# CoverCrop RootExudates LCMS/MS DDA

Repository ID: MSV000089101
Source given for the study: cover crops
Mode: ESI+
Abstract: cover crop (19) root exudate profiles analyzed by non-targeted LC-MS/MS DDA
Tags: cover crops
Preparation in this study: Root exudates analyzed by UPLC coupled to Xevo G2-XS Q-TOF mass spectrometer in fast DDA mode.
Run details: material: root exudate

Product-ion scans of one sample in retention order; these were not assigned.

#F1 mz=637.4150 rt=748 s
[
284.0995 / 62
325.1847 / 65
326.2091 / 82
335.2199 / 69
336.2256 / 37
339.2119 / 40
353.2289 / 38
356.2820 / 44
423.1795 / 68
430.2910 / 67
449.2699 / 44
449.2864 / 100
449.3051 / 38
463.3394 / 40
467.2947 / 68
467.3055 / 35
477.3915 / 88
478.3188 / 80
481.3267 / 51
495.3462 / 89
496.3279 / 57
616.0434 / 38
]

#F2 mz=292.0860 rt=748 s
[
83.0821 / 49
91.0526 / 44
91.0619 / 40
104.1049 / 47
109.0728 / 51
135.1182 / 62
138.9490 / 60
152.0594 / 56
155.0948 / 100
203.0842 / 42
217.1960 / 78
235.1089 / 40
236.1268 / 44
251.1235 / 49
263.0757 / 58
276.0890 / 69
277.0753 / 49
277.0945 / 49
277.1131 / 42
278.0890 / 49
278.1062 / 40
]

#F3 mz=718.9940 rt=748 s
[
101.1023 / 52
117.0518 / 31
142.1578 / 47
161.0825 / 61
175.1095 / 73
175.1325 / 52
283.8444 / 38
327.1797 / 52
348.7699 / 45
414.3695 / 56
484.9310 / 72
487.2682 / 38
515.3766 / 36
574.2096 / 55
596.8593 / 41
613.4003 / 77
627.9098 / 38
661.4819 / 100
685.4603 / 86
685.9657 / 44
687.3307 / 33
691.8386 / 42
]

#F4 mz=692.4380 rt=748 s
[
109.1098 / 33
123.9445 / 62
183.9982 / 45
201.1325 / 41
227.1808 / 47
276.1909 / 33
297.1663 / 100
375.3743 / 37
378.3026 / 77
427.2976 / 52
440.0633 / 34
455.3232 / 52
482.2554 / 36
521.2216 / 42
608.3590 / 53
608.4171 / 44
610.4592 / 39
631.4591 / 56
634.9185 / 44
639.8614 / 45
647.0753 / 33
675.5508 / 42
]

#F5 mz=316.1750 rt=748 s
[
121.1101 / 100
161.1317 / 43
203.1008 / 37
217.0426 / 41
217.0523 / 41
217.0848 / 82
218.1999 / 73
219.0746 / 37
243.1065 / 37
245.1166 / 49
246.1219 / 39
259.1393 / 71
273.1560 / 47
274.1528 / 49
275.1236 / 61
275.9744 / 37
285.1592 / 49
286.1604 / 73
296.7484 / 51
301.0906 / 47
301.1861 / 45
311.0713 / 43
]

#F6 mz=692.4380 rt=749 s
[
101.0621 / 14
146.1086 / 6
281.2715 / 9
289.0965 / 5
344.1870 / 5
374.7046 / 5
392.2762 / 8
417.1057 / 8
437.0934 / 6
526.9225 / 5
534.6899 / 10
545.8411 / 12
594.4376 / 5
607.4501 / 7
648.4432 / 6
654.4256 / 7
665.4554 / 6
673.0302 / 7
674.6730 / 5
692.4454 / 100
]

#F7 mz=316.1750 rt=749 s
[
109.1006 / 29
161.1308 / 26
171.0186 / 29
201.0530 / 50
201.1638 / 29
214.1093 / 31
220.1076 / 51
229.0973 / 28
231.0356 / 37
232.1754 / 40
233.0377 / 28
234.1134 / 31
246.1272 / 31
260.1433 / 65
272.1613 / 68
273.1080 / 37
287.0887 / 31
287.1658 / 100
301.1564 / 35
301.1808 / 26
302.1912 / 34
]

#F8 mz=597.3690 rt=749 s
[
89.0617 / 20
108.0910 / 37
117.0960 / 100
137.1065 / 19
151.1469 / 16
161.1394 / 19
174.1161 / 16
237.1609 / 19
253.2029 / 20
255.0460 / 19
269.8757 / 16
287.1763 / 17
336.2052 / 20
339.2689 / 27
373.7489 / 16
398.2723 / 19
424.2623 / 17
425.2993 / 16
465.3407 / 20
551.4146 / 16
570.3835 / 19
586.5318 / 27
]

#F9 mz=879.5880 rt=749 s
[
117.0882 / 6
131.0783 / 10
185.1068 / 13
250.9646 / 6
281.8554 / 13
319.7169 / 19
541.3905 / 5
566.6783 / 8
695.4554 / 9
752.4553 / 6
765.4133 / 6
778.4462 / 6
784.3657 / 5
786.2806 / 5
789.5014 / 7
835.1257 / 10
836.4629 / 12
861.4084 / 6
876.7974 / 6
879.5942 / 100
]

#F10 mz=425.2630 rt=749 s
[
119.0882 / 43
133.1034 / 42
133.9812 / 55
161.1390 / 42
169.1037 / 37
177.0892 / 34
187.0821 / 48
195.1200 / 38
198.8837 / 31
213.1826 / 98
216.1888 / 100
219.2108 / 32
230.0252 / 32
236.0914 / 45
237.1654 / 31
283.1998 / 34
284.0592 / 31
287.2146 / 46
297.1742 / 31
365.2252 / 32
384.2347 / 62
407.2778 / 45
]

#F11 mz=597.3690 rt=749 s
[
81.0346 / 62
108.0829 / 48
109.0986 / 60
112.9587 / 42
115.0771 / 96
117.0919 / 72
133.0839 / 100
157.1271 / 50
233.1817 / 88
244.2230 / 56
287.1641 / 66
293.0378 / 44
319.2408 / 40
340.9257 / 70
349.2607 / 44
355.3569 / 66
377.1223 / 40
385.2458 / 54
392.3163 / 42
498.2323 / 54
503.1371 / 54
586.1986 / 44
]

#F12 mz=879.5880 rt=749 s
[
214.1339 / 67
244.1583 / 61
303.2301 / 73
325.1642 / 91
515.6995 / 85
535.3519 / 55
567.1782 / 76
571.8638 / 67
602.0671 / 58
609.2466 / 82
627.4372 / 55
653.3977 / 61
738.6465 / 100
739.5428 / 55
777.5280 / 61
794.1246 / 73
833.5061 / 85
844.6456 / 76
870.4894 / 61
]

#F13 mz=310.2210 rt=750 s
[
94.0315 / 32
105.0661 / 33
114.1079 / 32
133.0963 / 32
147.0656 / 54
153.0574 / 46
161.1331 / 46
171.1139 / 32
172.1142 / 37
184.1132 / 30
239.1833 / 100
240.1788 / 49
241.1242 / 30
251.1222 / 37
252.1017 / 32
268.2023 / 33
270.3199 / 64
281.1082 / 57
282.1092 / 41
282.1454 / 35
294.1270 / 30
295.9932 / 32
]

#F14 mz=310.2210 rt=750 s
[
57.0731 / 29
83.0881 / 39
100.9892 / 27
121.1041 / 26
135.1131 / 28
144.1053 / 100
153.0271 / 34
154.9096 / 33
158.0970 / 23
185.1140 / 23
185.1346 / 30
196.1102 / 29
197.0846 / 38
209.0817 / 26
210.1243 / 23
211.1028 / 27
212.1120 / 24
233.0976 / 30
241.1708 / 37
269.1221 / 30
270.2776 / 24
282.8504 / 39
]

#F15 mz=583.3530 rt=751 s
[
93.0689 / 44
117.0842 / 81
124.1132 / 83
133.0824 / 54
138.1326 / 38
197.0800 / 46
199.1319 / 42
272.2652 / 75
277.1581 / 42
277.2198 / 100
280.2325 / 44
385.2686 / 44
387.3016 / 50
403.3044 / 44
413.2006 / 40
462.3181 / 50
543.2669 / 67
543.3615 / 54
552.4282 / 69
556.3961 / 42
562.3325 / 44
573.5303 / 52
]

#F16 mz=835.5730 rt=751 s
[
108.0884 / 9
186.1221 / 5
224.0963 / 5
225.0820 / 5
274.9443 / 4
282.0417 / 5
355.0674 / 4
356.0694 / 4
357.0618 / 11
357.0764 / 7
391.1944 / 5
438.7337 / 5
459.1394 / 8
505.1575 / 10
506.1076 / 5
604.4382 / 6
672.3425 / 4
712.0646 / 6
734.9847 / 5
754.4040 / 7
802.5375 / 6
835.5837 / 100
]

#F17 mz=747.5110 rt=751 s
[
162.1366 / 13
173.0253 / 5
312.1034 / 19
315.2863 / 5
373.2526 / 6
401.1894 / 7
449.9319 / 19
527.2820 / 6
606.4531 / 6
623.4291 / 6
625.1834 / 8
631.2926 / 8
632.3412 / 7
644.1149 / 6
653.1615 / 7
663.4881 / 6
671.2198 / 7
680.8389 / 6
688.4356 / 16
713.4836 / 6
729.1567 / 6
747.5118 / 100
]

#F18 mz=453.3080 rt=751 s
[
95.0928 / 22
109.0628 / 17
131.0936 / 15
133.0924 / 22
164.1528 / 14
177.0812 / 15
189.0771 / 14
189.1705 / 13
200.1095 / 13
201.1522 / 13
210.1481 / 13
324.8513 / 13
351.0099 / 13
371.1781 / 13
412.0860 / 13
412.2676 / 37
412.2807 / 36
413.0822 / 13
413.2817 / 100
413.2993 / 54
418.3414 / 22
431.2926 / 13
]

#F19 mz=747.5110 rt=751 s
[
117.0889 / 2
171.1419 / 2
226.2704 / 3
259.1319 / 3
271.1500 / 3
272.1696 / 2
371.2575 / 3
395.0350 / 2
401.2677 / 3
432.0939 / 2
447.3182 / 4
486.7317 / 2
488.2392 / 2
535.2470 / 2
561.4321 / 2
573.3739 / 5
593.4004 / 2
595.2012 / 6
623.3840 / 2
712.5123 / 2
719.4688 / 6
747.5176 / 100
]

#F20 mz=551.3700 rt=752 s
[
211.1269 / 6
353.2323 / 4
363.2499 / 38
364.2445 / 4
364.2576 / 10
381.2599 / 100
382.2627 / 18
382.2811 / 4
533.4980 / 3
]

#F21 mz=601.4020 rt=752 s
[
107.0857 / 41
133.0866 / 59
156.0960 / 43
157.1306 / 73
165.0966 / 92
166.0887 / 78
168.1440 / 45
171.0068 / 41
172.9858 / 100
178.1322 / 41
215.1814 / 41
264.1667 / 69
388.2791 / 41
389.2412 / 41
461.2813 / 59
487.3232 / 49
509.3859 / 80
516.0466 / 49
519.3068 / 49
549.4116 / 45
562.3560 / 45
575.3376 / 41
]

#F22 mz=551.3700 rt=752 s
[
211.1319 / 7
211.1411 / 4
353.2224 / 3
363.2519 / 30
364.2599 / 9
381.2610 / 100
381.2862 / 5
382.2609 / 12
382.2772 / 7
]

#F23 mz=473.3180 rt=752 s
[
116.0549 / 39
196.0561 / 20
208.1376 / 26
219.2246 / 43
252.0341 / 22
263.0958 / 21
265.1847 / 22
289.0729 / 22
302.1094 / 20
343.1010 / 21
415.2981 / 20
432.2470 / 21
432.3478 / 20
433.2080 / 42
433.2586 / 20
433.2831 / 100
433.3508 / 23
433.4219 / 21
435.2812 / 33
]

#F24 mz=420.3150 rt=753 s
[
120.9698 / 82
125.1369 / 75
133.0685 / 52
135.1164 / 57
137.0588 / 100
138.0577 / 55
142.0701 / 100
147.1144 / 48
163.0645 / 70
171.1392 / 52
171.1479 / 55
215.0350 / 80
220.1656 / 98
233.2292 / 93
259.1450 / 61
297.2339 / 75
299.6773 / 75
327.3109 / 98
338.1632 / 55
379.3036 / 84
402.4167 / 50
410.1248 / 59
]

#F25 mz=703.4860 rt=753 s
[
99.1196 / 48
117.0915 / 62
221.9462 / 98
228.0987 / 42
327.2573 / 50
355.1221 / 45
409.2530 / 40
418.2578 / 47
467.3140 / 48
469.3447 / 100
477.2979 / 40
495.3241 / 43
496.5207 / 40
510.4899 / 63
528.5094 / 42
613.9035 / 40
632.4312 / 47
632.4589 / 42
658.4350 / 40
671.4358 / 45
680.4334 / 68
680.9133 / 60
]

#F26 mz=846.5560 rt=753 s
[
117.0889 / 5
153.0887 / 4
171.0957 / 2
247.1094 / 4
357.7385 / 2
406.2583 / 2
430.0703 / 2
450.3329 / 2
492.1933 / 3
584.2614 / 3
618.2800 / 2
618.4257 / 3
622.9083 / 3
663.9408 / 2
706.9216 / 6
744.4847 / 3
764.8552 / 2
772.4840 / 2
797.6745 / 6
830.5423 / 2
838.0659 / 2
846.5612 / 100
]

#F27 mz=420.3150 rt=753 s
[
109.0999 / 23
121.1055 / 31
138.0642 / 69
145.0237 / 24
159.1155 / 46
193.1241 / 29
215.0689 / 24
226.9585 / 29
227.0743 / 24
228.1568 / 20
276.1851 / 25
277.0757 / 21
309.0615 / 31
321.1432 / 50
339.2223 / 25
360.1820 / 100
373.6708 / 37
375.2098 / 23
378.8060 / 28
379.1920 / 51
379.2883 / 25
379.3100 / 92
]

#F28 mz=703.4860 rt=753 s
[
115.0753 / 19
222.0873 / 19
252.1370 / 20
313.2023 / 44
345.8054 / 27
351.2157 / 20
372.0981 / 19
377.3261 / 25
393.2328 / 20
408.2540 / 25
417.2864 / 20
419.1638 / 32
440.2745 / 23
487.3377 / 40
510.4715 / 34
510.4953 / 100
528.5051 / 22
551.2523 / 23
563.5021 / 32
609.3688 / 25
658.3669 / 27
668.4924 / 37
]

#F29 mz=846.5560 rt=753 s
[
111.1186 / 2
159.1381 / 2
174.1307 / 5
186.1240 / 3
325.1980 / 3
381.1167 / 2
435.2619 / 5
442.1103 / 2
455.1359 / 3
457.3521 / 2
559.1857 / 2
571.4847 / 3
575.4990 / 2
580.3854 / 3
585.3136 / 2
668.4220 / 3
755.9203 / 5
759.2678 / 3
763.9725 / 7
810.5475 / 3
811.4051 / 3
846.5585 / 100
]

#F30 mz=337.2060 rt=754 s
[
80.0249 / 10
80.9443 / 9
114.0895 / 10
150.0631 / 9
177.0471 / 10
186.1784 / 10
194.0806 / 10
194.1253 / 20
205.1177 / 9
221.1171 / 12
229.1695 / 9
233.1576 / 13
242.0990 / 10
256.2650 / 100
263.1340 / 10
295.1745 / 15
297.0865 / 14
303.3101 / 13
320.2324 / 9
322.1490 / 9
331.8079 / 19
]

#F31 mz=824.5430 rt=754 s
[
59.0512 / 2
231.1015 / 1
394.2899 / 2
453.1966 / 1
490.3677 / 1
555.8510 / 1
555.8931 / 1
556.2642 / 5
636.1321 / 2
669.4803 / 1
677.2640 / 1
680.4783 / 1
686.9425 / 2
706.4186 / 2
737.5016 / 1
749.5272 / 2
756.8627 / 2
766.4192 / 1
773.4908 / 2
811.8943 / 1
818.5261 / 1
824.5526 / 100
]

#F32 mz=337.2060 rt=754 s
[
95.0857 / 4
97.0974 / 3
107.0857 / 5
116.1079 / 6
122.0681 / 5
130.1250 / 5
137.1364 / 5
151.1188 / 4
163.0732 / 4
165.0891 / 3
205.0954 / 4
214.2265 / 4
228.1382 / 4
235.1319 / 5
249.1533 / 4
249.1817 / 6
256.2635 / 100
264.1685 / 4
266.2133 / 11
296.2445 / 3
296.3335 / 6
308.2396 / 4
]

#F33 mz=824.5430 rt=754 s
[
104.1091 / 2
168.1185 / 2
186.1228 / 3
215.1378 / 3
297.2646 / 2
308.1913 / 2
388.1091 / 2
427.2507 / 2
598.9491 / 2
611.4328 / 2
689.1128 / 5
698.9569 / 2
706.6765 / 2
713.4135 / 2
715.6049 / 2
722.9676 / 2
727.4824 / 6
765.9454 / 2
796.0670 / 3
808.6790 / 2
810.0012 / 3
824.5474 / 100
]

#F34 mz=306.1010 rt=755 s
[
150.0698 / 13
191.0795 / 13
218.1119 / 40
223.1365 / 15
223.9803 / 13
237.1491 / 19
251.1546 / 13
259.0941 / 35
260.1317 / 18
263.0866 / 15
264.1925 / 38
276.0787 / 19
276.1799 / 15
277.0824 / 16
277.0966 / 100
277.1851 / 33
278.1132 / 25
290.1038 / 30
291.1019 / 74
291.1186 / 29
292.1136 / 21
292.1237 / 15
]

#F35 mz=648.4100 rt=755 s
[
85.1100 / 8
93.0700 / 4
96.9207 / 4
175.1298 / 6
175.1393 / 5
314.9836 / 4
347.9729 / 5
385.0508 / 5
430.2471 / 4
433.1139 / 4
463.2508 / 4
490.3370 / 22
497.3082 / 4
522.4645 / 5
545.3237 / 4
568.6475 / 4
570.0161 / 8
585.2824 / 9
592.8146 / 5
605.4885 / 4
607.3802 / 4
648.4195 / 100
]

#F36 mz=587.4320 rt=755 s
[
81.0652 / 9
156.0323 / 11
178.9694 / 9
205.0828 / 19
256.1581 / 9
262.0228 / 8
303.1223 / 10
326.8459 / 11
359.1864 / 9
377.2137 / 9
417.8877 / 9
435.2382 / 9
461.2899 / 34
473.4023 / 11
473.8220 / 11
489.3563 / 9
505.9087 / 11
546.5070 / 15
547.3863 / 13
569.3452 / 27
585.2692 / 11
587.4369 / 100
]

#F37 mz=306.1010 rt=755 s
[
78.0443 / 7
194.0943 / 7
209.1231 / 8
210.0961 / 12
217.0980 / 24
221.1209 / 9
235.1436 / 25
236.1222 / 16
244.1770 / 9
262.1599 / 13
263.1556 / 7
263.1768 / 8
264.0900 / 15
276.1055 / 11
277.0901 / 27
277.1016 / 9
278.0972 / 16
290.1014 / 9
291.1014 / 30
291.1142 / 100
292.1090 / 21
292.2029 / 10
]

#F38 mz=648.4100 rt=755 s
[
59.0487 / 7
106.1309 / 7
168.0463 / 14
187.1447 / 8
303.0793 / 7
348.1740 / 6
354.2217 / 6
374.7511 / 8
389.2784 / 10
438.7412 / 7
485.3064 / 7
548.2587 / 15
550.2347 / 7
595.8935 / 9
603.1655 / 6
605.5010 / 7
632.1081 / 7
636.3829 / 6
636.7562 / 7
648.4104 / 100
]

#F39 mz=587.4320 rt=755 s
[
87.0530 / 100
113.0632 / 46
216.9227 / 46
217.0282 / 46
262.0789 / 86
356.1323 / 88
358.2973 / 36
361.2025 / 40
377.2383 / 40
433.1905 / 36
435.2711 / 36
461.9478 / 36
463.4141 / 48
481.3146 / 48
489.3650 / 58
494.3975 / 48
517.3854 / 46
519.3214 / 80
525.4080 / 80
546.3663 / 48
570.3990 / 36
571.1483 / 54
]

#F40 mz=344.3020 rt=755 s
[
97.0983 / 45
100.1121 / 38
153.0556 / 46
160.0828 / 41
172.9948 / 39
175.0591 / 29
183.1027 / 41
189.0777 / 100
193.1523 / 62
200.1413 / 35
202.1633 / 29
230.0782 / 36
231.0566 / 26
248.1514 / 35
249.1268 / 30
269.0421 / 45
271.1472 / 29
291.1925 / 36
301.2000 / 29
303.0584 / 26
303.1546 / 38
330.1868 / 26
]

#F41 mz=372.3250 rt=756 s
[
95.0956 / 36
123.1210 / 23
127.0822 / 20
163.0550 / 31
175.0677 / 49
177.0785 / 15
189.0778 / 26
220.1150 / 14
229.1063 / 31
265.9442 / 17
266.9987 / 81
267.0111 / 55
268.9992 / 17
283.0594 / 24
287.1301 / 17
290.8350 / 24
311.2435 / 26
313.2031 / 17
317.1865 / 18
356.2396 / 27
356.2563 / 30
372.3261 / 100
]

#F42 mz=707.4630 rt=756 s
[
161.0612 / 3
239.1224 / 2
266.9876 / 2
319.1618 / 2
321.2398 / 3
338.1907 / 2
395.3155 / 2
401.0314 / 3
511.4008 / 2
519.3256 / 2
591.4201 / 2
616.4028 / 2
620.4401 / 2
639.3030 / 2
646.5125 / 2
648.3181 / 2
650.4774 / 2
660.4312 / 3
666.1004 / 2
685.3521 / 2
700.9108 / 2
707.4727 / 100
]

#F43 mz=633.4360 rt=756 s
[
103.0732 / 7
254.1063 / 6
306.1298 / 5
318.2725 / 11
322.2456 / 6
341.1369 / 6
355.1747 / 6
407.2715 / 7
414.2119 / 5
435.0177 / 7
453.7667 / 9
470.3784 / 7
506.3385 / 5
515.3009 / 6
532.9490 / 6
547.8713 / 6
561.4631 / 9
567.3881 / 9
576.4080 / 5
606.3544 / 5
616.5355 / 7
633.4284 / 100
]

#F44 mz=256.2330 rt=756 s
[
55.0579 / 27
69.0703 / 17
74.0626 / 20
86.0949 / 18
88.0719 / 83
88.0778 / 62
90.9788 / 20
93.0781 / 17
97.1056 / 20
102.0871 / 34
102.0932 / 100
102.1032 / 41
111.0874 / 23
116.1047 / 76
130.1183 / 24
149.1280 / 17
171.0903 / 22
186.1789 / 17
186.1867 / 28
224.2355 / 17
238.2575 / 17
239.0810 / 20
]

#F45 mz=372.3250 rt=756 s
[
70.0692 / 16
73.0466 / 36
133.1023 / 15
159.0413 / 15
161.0411 / 34
162.0503 / 15
171.1458 / 16
201.0756 / 28
209.1424 / 17
223.1160 / 15
246.1183 / 19
246.1424 / 15
250.9828 / 18
266.9996 / 68
267.0069 / 38
267.0195 / 22
268.0030 / 35
271.1491 / 15
287.0969 / 15
327.2081 / 30
328.1470 / 17
372.3294 / 100
]

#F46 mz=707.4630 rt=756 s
[
233.1764 / 64
250.0862 / 49
251.1147 / 40
277.2124 / 49
303.0380 / 44
304.9806 / 87
323.2688 / 42
369.0304 / 47
371.3307 / 53
374.4565 / 71
420.7505 / 78
426.2573 / 44
504.8696 / 44
505.9813 / 100
535.3526 / 44
546.3970 / 71
561.4111 / 44
588.4351 / 42
626.9315 / 47
626.9675 / 51
663.4540 / 47
678.6344 / 89
]

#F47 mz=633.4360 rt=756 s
[
171.1144 / 6
181.0831 / 6
182.0660 / 7
217.1095 / 9
223.0579 / 7
288.1765 / 7
305.2191 / 7
313.0415 / 8
319.2640 / 6
349.3154 / 11
390.2777 / 8
406.3015 / 7
430.0209 / 6
467.3512 / 7
517.1293 / 23
528.2682 / 8
551.9996 / 11
580.5843 / 9
592.2961 / 7
593.4377 / 7
622.2930 / 7
633.4404 / 100
]

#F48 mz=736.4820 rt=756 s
[
156.9941 / 1
165.0982 / 2
208.1307 / 1
220.0588 / 1
265.9934 / 2
284.8702 / 1
304.9292 / 1
320.9468 / 1
357.3233 / 1
365.2487 / 1
370.2791 / 2
397.1741 / 1
400.2834 / 1
414.0718 / 1
448.8870 / 4
502.0773 / 1
600.8649 / 1
690.4844 / 1
696.4671 / 1
706.8166 / 2
722.8065 / 3
736.4918 / 100
]

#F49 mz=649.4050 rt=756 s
[
117.0910 / 36
117.0974 / 47
133.0834 / 38
141.1208 / 33
175.1417 / 33
210.1155 / 31
222.1774 / 41
233.1793 / 100
247.0302 / 36
251.1912 / 34
297.2249 / 44
333.2817 / 52
373.0990 / 42
416.2779 / 56
439.2103 / 64
473.2577 / 36
481.2134 / 33
483.3651 / 97
524.3239 / 36
536.9382 / 38
570.5701 / 33
609.4061 / 39
]

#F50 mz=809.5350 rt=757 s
[
173.1176 / 7
361.1455 / 4
437.7759 / 3
440.2982 / 4
464.1275 / 6
551.8344 / 4
552.2857 / 11
558.2102 / 4
592.6730 / 5
621.8858 / 9
638.9786 / 8
696.8884 / 3
700.9017 / 3
706.4560 / 3
712.4857 / 4
728.4398 / 6
763.4871 / 5
766.9972 / 3
768.5187 / 7
788.8585 / 9
809.5372 / 100
]

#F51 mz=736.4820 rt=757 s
[
153.0939 / 1
243.1241 / 1
277.9107 / 1
335.0539 / 1
337.2068 / 1
353.8310 / 1
375.0786 / 3
387.9547 / 2
399.2671 / 1
443.3366 / 2
490.3902 / 1
512.4384 / 1
539.3104 / 1
564.3767 / 1
596.3404 / 1
597.6830 / 1
636.1548 / 1
693.4432 / 1
695.3786 / 1
699.9976 / 1
709.3409 / 1
736.4859 / 100
]

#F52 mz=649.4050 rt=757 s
[
117.0899 / 100
157.1180 / 35
233.1818 / 50
260.1934 / 40
278.2314 / 27
339.8279 / 36
347.0845 / 42
374.2274 / 35
375.1938 / 23
377.3370 / 23
383.2868 / 23
406.1468 / 23
407.2923 / 33
408.3352 / 30
498.2923 / 29
513.3026 / 43
526.5460 / 23
551.4099 / 27
568.2525 / 47
600.4506 / 27
603.1826 / 30
615.3250 / 29
]

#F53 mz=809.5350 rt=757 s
[
177.1130 / 2
205.1180 / 2
241.1168 / 2
313.0965 / 2
320.2324 / 2
342.2135 / 2
351.2400 / 2
367.0392 / 2
452.3822 / 2
472.2091 / 5
595.4015 / 2
626.3603 / 2
630.8931 / 7
639.8492 / 2
688.3806 / 2
695.8652 / 2
737.5090 / 3
746.2797 / 2
758.0468 / 11
769.4576 / 2
795.5359 / 2
809.5381 / 100
]

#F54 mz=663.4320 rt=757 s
[
90.9832 / 70
141.0900 / 54
175.1291 / 52
326.2278 / 100
453.8525 / 58
659.2491 / 64
]

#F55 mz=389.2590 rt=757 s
[
149.0378 / 47
149.0435 / 35
167.0744 / 100
169.1064 / 38
173.1318 / 30
175.0605 / 67
188.0700 / 20
189.0733 / 57
191.0895 / 48
201.0806 / 22
207.0861 / 49
208.0381 / 20
231.1160 / 19
245.0538 / 24
245.1386 / 35
247.1604 / 34
259.1662 / 30
263.0892 / 23
273.0794 / 20
283.2593 / 20
315.2085 / 37
334.2230 / 19
]

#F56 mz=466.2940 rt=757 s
[
87.0496 / 26
123.9475 / 31
148.0360 / 26
279.0011 / 26
299.1719 / 18
306.3204 / 27
354.1691 / 28
360.3682 / 18
382.3719 / 18
384.9721 / 20
385.1803 / 18
425.1824 / 18
425.2387 / 49
425.2519 / 46
425.2892 / 100
426.3039 / 40
449.2964 / 21
457.8593 / 20
]

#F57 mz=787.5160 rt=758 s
[
115.0793 / 2
247.1398 / 2
250.0973 / 4
298.9745 / 2
382.3741 / 2
395.2660 / 5
396.3154 / 5
422.2499 / 2
541.0041 / 2
552.3474 / 3
563.3538 / 3
587.3917 / 2
633.4666 / 2
650.7003 / 12
670.4241 / 3
712.4950 / 2
713.4384 / 4
745.4589 / 2
754.9961 / 3
767.4273 / 2
773.3472 / 2
787.5275 / 100
]

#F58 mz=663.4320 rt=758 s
[
101.0951 / 52
253.2021 / 56
407.8937 / 90
407.9337 / 58
532.3227 / 65
577.3723 / 52
579.3642 / 50
608.3978 / 56
631.7862 / 58
634.6890 / 100
640.7375 / 58
641.9307 / 58
645.4138 / 52
]

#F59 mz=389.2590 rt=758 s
[
145.0988 / 25
148.0297 / 37
151.0518 / 32
151.0652 / 68
159.1102 / 32
161.0460 / 100
163.0523 / 32
175.0537 / 50
175.1552 / 28
177.0737 / 40
193.0229 / 25
203.0909 / 66
217.1075 / 44
228.8672 / 25
229.1526 / 28
279.2229 / 34
288.1669 / 82
339.3067 / 32
341.3085 / 25
349.2238 / 26
361.2508 / 25
372.2283 / 29
]

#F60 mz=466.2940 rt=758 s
[
96.9253 / 63
109.0971 / 29
133.0897 / 36
133.1018 / 26
207.1411 / 28
216.9317 / 26
224.1721 / 60
231.0679 / 41
233.1264 / 37
292.1341 / 45
299.1899 / 36
377.1211 / 33
384.1735 / 29
385.1668 / 31
385.1798 / 55
389.2815 / 30
402.8928 / 26
409.6975 / 44
425.2588 / 48
425.2788 / 100
425.3027 / 33
426.3016 / 43
]

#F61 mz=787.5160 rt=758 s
[
139.9232 / 2
140.0687 / 2
186.1442 / 2
193.1528 / 3
209.1101 / 2
361.1171 / 4
411.2743 / 5
495.4400 / 3
518.1458 / 2
560.3717 / 2
576.3187 / 2
587.4081 / 3
606.0677 / 2
621.2436 / 2
635.3886 / 2
657.9366 / 3
672.9355 / 2
681.9590 / 2
706.9540 / 3
717.8765 / 2
731.4419 / 2
787.5233 / 100
]

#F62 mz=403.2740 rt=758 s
[
59.0530 / 35
105.0375 / 48
131.0832 / 75
149.1435 / 46
153.0621 / 53
163.0533 / 38
167.0548 / 61
191.0680 / 49
191.0929 / 35
215.1228 / 36
217.0535 / 42
244.1426 / 61
257.0397 / 35
260.1716 / 45
280.2738 / 45
293.0919 / 45
340.2376 / 43
362.2724 / 66
363.2719 / 100
363.2831 / 65
375.3545 / 42
385.2000 / 43
]

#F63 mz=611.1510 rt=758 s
[
218.0225 / 22
223.0677 / 25
224.1809 / 34
227.2436 / 23
245.0844 / 23
260.9333 / 17
265.1602 / 39
279.1365 / 17
285.0107 / 22
355.0744 / 76
356.0707 / 100
357.0828 / 22
425.2558 / 24
444.1963 / 21
447.2993 / 39
483.2457 / 18
513.4267 / 30
518.3607 / 22
548.9432 / 21
557.0686 / 18
567.2932 / 30
576.4374 / 18
]
